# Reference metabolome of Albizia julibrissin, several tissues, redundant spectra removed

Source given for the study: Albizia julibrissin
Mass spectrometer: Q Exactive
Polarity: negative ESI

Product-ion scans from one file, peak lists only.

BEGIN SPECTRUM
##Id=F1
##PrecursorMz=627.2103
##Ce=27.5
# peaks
437.120 <0.021>
451.141 <0.023>
452.149 <0.057>
481.150 <0.122>
482.153 <0.023>
493.152 <0.024>
495.168 <0.226>
496.172 <0.046>
508.182 <0.029>
535.163 <0.024>
536.168 <0.034>
540.167 <0.040>
551.194 <0.508>
552.196 <0.119>
555.187 <0.022>
572.154 <0.030>
586.175 <0.023>
595.183 <0.103>
596.187 <0.025>
627.209 <1.000>
END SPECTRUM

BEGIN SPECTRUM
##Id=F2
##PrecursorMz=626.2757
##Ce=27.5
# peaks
58.029 <0.098>
69.919 <0.069>
74.024 <0.173>
78.958 <0.117>
86.023 <0.054>
87.055 <0.040>
99.055 <0.133>
128.034 <0.424>
143.045 <0.538>
146.045 <0.051>
152.995 <0.094>
153.066 <0.041>
160.007 <0.153>
177.033 <0.070>
179.046 <0.100>
210.088 <0.101>
241.012 <0.041>
254.078 <0.165>
272.089 <0.339>
288.067 <0.099>
306.077 <1.000>
307.078 <0.062>
311.224 <0.045>
END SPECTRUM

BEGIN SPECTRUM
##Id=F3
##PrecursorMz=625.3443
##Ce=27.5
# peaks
59.013 <0.347>
71.013 <0.288>
72.992 <0.063>
73.028 <0.051>
75.007 <0.130>
85.028 <0.166>
87.007 <0.071>
89.023 <0.179>
95.013 <0.049>
96.959 <0.044>
99.008 <0.081>
101.023 <0.140>
113.023 <0.170>
125.024 <0.047>
151.003 <0.056>
165.128 <0.140>
183.138 <1.000>
184.141 <0.057>
227.128 <0.148>
249.061 <0.071>
375.275 <0.445>
376.278 <0.050>
397.134 <0.083>
415.146 <0.047>
461.088 <0.100>
595.147 <0.082>
607.146 <0.062>
625.348 <0.745>
END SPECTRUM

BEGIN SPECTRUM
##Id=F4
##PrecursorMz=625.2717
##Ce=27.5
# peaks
57.033 <0.041>
59.013 <0.348>
71.013 <0.269>
72.992 <0.054>
73.028 <0.045>
75.007 <0.094>
85.028 <0.148>
87.007 <0.071>
89.023 <0.158>
99.008 <0.068>
101.023 <0.116>
113.023 <0.147>
125.023 <0.044>
165.128 <0.121>
183.138 <0.986>
184.142 <0.060>
227.129 <0.164>
249.062 <0.073>
375.275 <0.390>
397.136 <0.096>
415.147 <0.044>
461.087 <0.050>
595.146 <0.051>
625.270 <1.000>
END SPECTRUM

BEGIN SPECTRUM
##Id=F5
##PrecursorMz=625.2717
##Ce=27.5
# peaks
59.013 <0.365>
71.013 <0.251>
73.028 <0.052>
83.012 <0.047>
85.028 <0.055>
87.008 <0.041>
89.023 <0.193>
101.023 <0.177>
113.023 <0.074>
165.128 <0.121>
183.138 <0.970>
184.142 <0.052>
227.129 <0.101>
397.135 <0.126>
415.147 <0.069>
625.271 <1.000>
END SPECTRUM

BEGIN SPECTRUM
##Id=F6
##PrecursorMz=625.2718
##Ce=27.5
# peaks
59.013 <0.190>
71.013 <0.154>
83.049 <0.067>
87.008 <0.044>
89.023 <0.136>
101.023 <0.124>
113.023 <0.059>
119.034 <0.048>
125.024 <0.045>
163.112 <0.045>
209.118 <1.000>
210.121 <0.061>
227.129 <0.182>
235.082 <0.047>
271.025 <0.069>
299.021 <0.063>
316.023 <0.097>
397.135 <0.235>
415.146 <0.161>
463.089 <0.066>
END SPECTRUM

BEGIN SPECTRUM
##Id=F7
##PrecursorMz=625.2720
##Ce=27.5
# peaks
59.013 <0.259>
71.013 <0.176>
83.049 <0.061>
85.028 <0.056>
87.008 <0.053>
89.023 <0.140>
101.023 <0.137>
113.023 <0.084>
119.034 <0.040>
125.023 <0.041>
163.112 <0.050>
209.118 <1.000>
210.121 <0.047>
227.129 <0.214>
235.082 <0.054>
397.135 <0.269>
415.146 <0.179>
END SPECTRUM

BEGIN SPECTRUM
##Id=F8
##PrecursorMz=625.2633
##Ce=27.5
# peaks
78.958 <0.479>
96.968 <0.096>
111.080 <0.063>
152.995 <0.566>
169.122 <0.031>
197.118 <0.297>
211.133 <0.037>
223.001 <0.060>
241.012 <0.217>
291.197 <0.067>
309.207 <0.148>
315.048 <0.102>
625.263 <1.000>
END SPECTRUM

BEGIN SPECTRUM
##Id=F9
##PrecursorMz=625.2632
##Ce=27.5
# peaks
59.012 <0.032>
78.958 <0.647>
96.968 <0.123>
111.080 <0.072>
152.995 <0.714>
169.123 <0.039>
197.118 <0.318>
209.117 <0.035>
211.134 <0.046>
223.001 <0.081>
241.012 <0.280>
291.196 <0.103>
309.207 <0.196>
315.048 <0.124>
625.263 <1.000>
END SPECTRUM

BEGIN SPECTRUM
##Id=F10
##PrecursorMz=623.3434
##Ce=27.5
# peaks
57.033 <0.031>
59.013 <0.210>
71.013 <0.232>
73.028 <0.057>
83.013 <0.046>
83.049 <0.032>
85.028 <0.066>
87.007 <0.093>
89.023 <0.118>
101.023 <0.164>
113.023 <0.090>
135.081 <0.033>
145.050 <0.067>
161.045 <0.050>
235.082 <0.162>
239.165 <0.037>
315.269 <0.032>
325.253 <0.080>
341.248 <0.052>
343.264 <0.090>
351.234 <0.050>
359.259 <0.132>
369.244 <0.176>
387.254 <0.670>
388.258 <0.090>
405.264 <0.559>
406.269 <0.067>
623.344 <1.000>
END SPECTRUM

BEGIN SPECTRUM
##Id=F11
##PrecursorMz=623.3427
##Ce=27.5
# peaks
59.013 <0.271>
71.013 <0.287>
73.028 <0.084>
83.013 <0.051>
85.028 <0.090>
87.008 <0.100>
89.023 <0.138>
101.023 <0.183>
109.065 <0.051>
113.023 <0.111>
145.050 <0.066>
161.045 <0.050>
235.082 <0.179>
239.165 <0.059>
241.181 <0.040>
275.166 <0.060>
315.269 <0.046>
325.254 <0.102>
341.249 <0.063>
343.264 <0.144>
359.259 <0.124>
361.276 <0.051>
369.243 <0.211>
387.254 <0.791>
388.258 <0.094>
405.265 <0.675>
406.268 <0.098>
623.344 <1.000>
END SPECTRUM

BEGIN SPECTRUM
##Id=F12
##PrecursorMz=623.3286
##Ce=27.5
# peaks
59.012 <0.128>
71.013 <0.105>
73.028 <0.051>
75.008 <0.084>
85.028 <0.128>
87.008 <0.042>
99.008 <0.047>
113.023 <0.105>
119.049 <1.000>
120.052 <0.045>
163.039 <0.684>
249.062 <0.079>
373.259 <0.285>
623.328 <0.757>
END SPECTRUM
